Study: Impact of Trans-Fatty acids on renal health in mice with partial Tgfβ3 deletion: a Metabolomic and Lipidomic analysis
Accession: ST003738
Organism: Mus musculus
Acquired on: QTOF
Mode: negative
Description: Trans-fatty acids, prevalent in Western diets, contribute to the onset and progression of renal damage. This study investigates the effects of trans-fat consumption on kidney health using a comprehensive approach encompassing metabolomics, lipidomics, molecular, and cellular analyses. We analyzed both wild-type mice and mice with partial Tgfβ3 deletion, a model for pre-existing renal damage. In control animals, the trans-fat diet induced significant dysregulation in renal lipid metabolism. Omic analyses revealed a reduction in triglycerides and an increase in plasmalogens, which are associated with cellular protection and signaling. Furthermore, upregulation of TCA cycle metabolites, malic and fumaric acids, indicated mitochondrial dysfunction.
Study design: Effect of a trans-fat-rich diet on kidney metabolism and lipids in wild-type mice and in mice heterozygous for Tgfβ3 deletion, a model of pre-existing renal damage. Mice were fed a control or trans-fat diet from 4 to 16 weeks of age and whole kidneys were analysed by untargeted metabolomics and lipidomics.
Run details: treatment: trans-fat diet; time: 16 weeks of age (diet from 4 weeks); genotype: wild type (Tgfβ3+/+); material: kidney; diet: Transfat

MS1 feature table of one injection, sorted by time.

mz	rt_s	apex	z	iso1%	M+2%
175.963	1200	1.2e3	-	-	-
342.847	1202	1.2e3	-	-	-
918.668	1202	1.2e3	1	62	-
340.985	1203	1.5e3	-	-	-
336.870	1203	1.1e3	-	-	-
462.878	1203	1.0e3	-	-	-
300.936	1204	1.2e3	-	-	-
61.989	1204	9.8e2	-	-	-
954.104	1205	1.1e3	-	-	-
355.988	1205	1.1e3	-	-	-
225.897	1205	9.4e2	-	-	-
1094.928	1206	2.2e3	-	-	-
201.895	1207	1.1e3	-	-	-
68.996	1208	1.1e3	-	-	-
191.930	1209	1.1e3	-	-	-
371.959	1209	9.5e2	-	-	-
878.088	1210	1.4e3	-	-	-
889.119	1210	9.8e2	1	77	-
336.875	1212	1.3e3	-	-	-
215.866	1212	9.6e2	-	-	-
336.859	1213	1.2e3	-	-	-
236.949	1213	1.2e3	-	-	-
129.867	1214	1.9e3	-	-	-
180.917	1216	1.7e3	-	-	-
592.052	1216	1.3e3	-	-	-
465.920	1216	1.3e3	-	-	-
430.010	1216	1.0e3	-	-	-
370.003	1218	3.2e3	-	-	-
398.034	1218	1.1e3	-	-	-
377.948	1219	1.2e3	-	-	-
152.898	1219	1.1e3	-	-	-
188.933	1220	1.2e3	-	-	-
171.875	1220	1.0e3	-	-	-
880.085	1222	1.1e3	-	-	-
188.947	1224	1.7e3	-	-	-
319.890	1224	1.1e3	-	-	-
191.931	1225	1.2e3	-	-	-
740.678	1225	1.1e3	-	-	-
116.986	1225	9.4e2	-	-	-
598.007	1226	1.4e3	-	-	-
1162.177	1226	9.7e2	1	78	-
362.943	1227	9.7e2	-	-	-
162.933	1228	1.0e3	-	-	-
402.976	1228	1.0e3	-	-	-
110.978	1229	1.4e3	-	-	-
1166.133	1229	1.0e3	1	87	-
816.094	1230	9.6e2	-	-	-
1185.193	1233	1.8e3	-	-	-
367.903	1233	1.1e3	-	-	-
1199.189	1234	2.3e3	-	-	-
329.958	1234	1.5e3	-	-	-
353.859	1234	1.3e3	-	-	-
143.937	1234	1.3e3	-	-	-
1170.212	1234	1.2e3	-	-	-
198.892	1234	1.0e3	-	-	-
126.936	1235	1.3e3	-	-	-
618.784	1235	1.0e3	-	-	-
467.916	1235	9.3e2	-	-	-
336.870	1237	1.7e3	-	-	-
1188.169	1237	1.6e3	1	114	-
1191.159	1237	1.3e3	-	-	-
1187.188	1238	1.3e3	-	-	-
97.946	1238	1.0e3	-	-	-
225.897	1238	9.7e2	-	-	-
730.051	1240	1.5e3	-	-	-
1198.189	1241	2.1e3	-	-	-
1176.161	1241	2.1e3	-	-	-
744.049	1241	1.5e3	-	-	-
489.827	1241	1.1e3	-	-	-
1175.164	1242	1.8e3	-	-	-
1171.212	1242	1.2e3	-	-	-
365.889	1242	1.1e3	-	-	-
330.895	1242	1.0e3	-	-	-
968.101	1242	9.8e2	-	-	-
219.967	1243	2.4e3	-	-	-
191.930	1243	1.3e3	-	-	-
746.045	1243	1.2e3	-	-	-
239.905	1244	1.1e3	-	-	-
494.876	1245	1.3e3	-	-	-
157.931	1245	1.2e3	-	-	-
208.984	1245	1.2e3	-	-	-
116.986	1245	9.9e2	-	-	-
319.891	1246	1.2e3	-	-	-
815.101	1246	9.5e2	-	-	-
1200.188	1247	2.1e3	-	-	-
806.066	1247	1.1e3	-	-	-
416.850	1247	9.6e2	-	-	-
151.895	1247	9.5e2	-	-	-
1184.192	1248	1.7e3	-	-	-
274.863	1248	1.2e3	-	-	-
250.985	1248	9.8e2	-	-	-
305.863	1249	1.5e3	-	-	-
311.962	1250	1.5e3	-	-	-
1190.160	1251	1.7e3	-	-	-
1174.165	1252	1.9e3	-	-	-
540.818	1252	1.0e3	-	-	-
362.941	1253	1.0e3	-	-	-
1177.160	1254	1.7e3	-	-	-
121.029	1254	1.1e3	-	-	-
474.838	1254	1.1e3	-	-	-
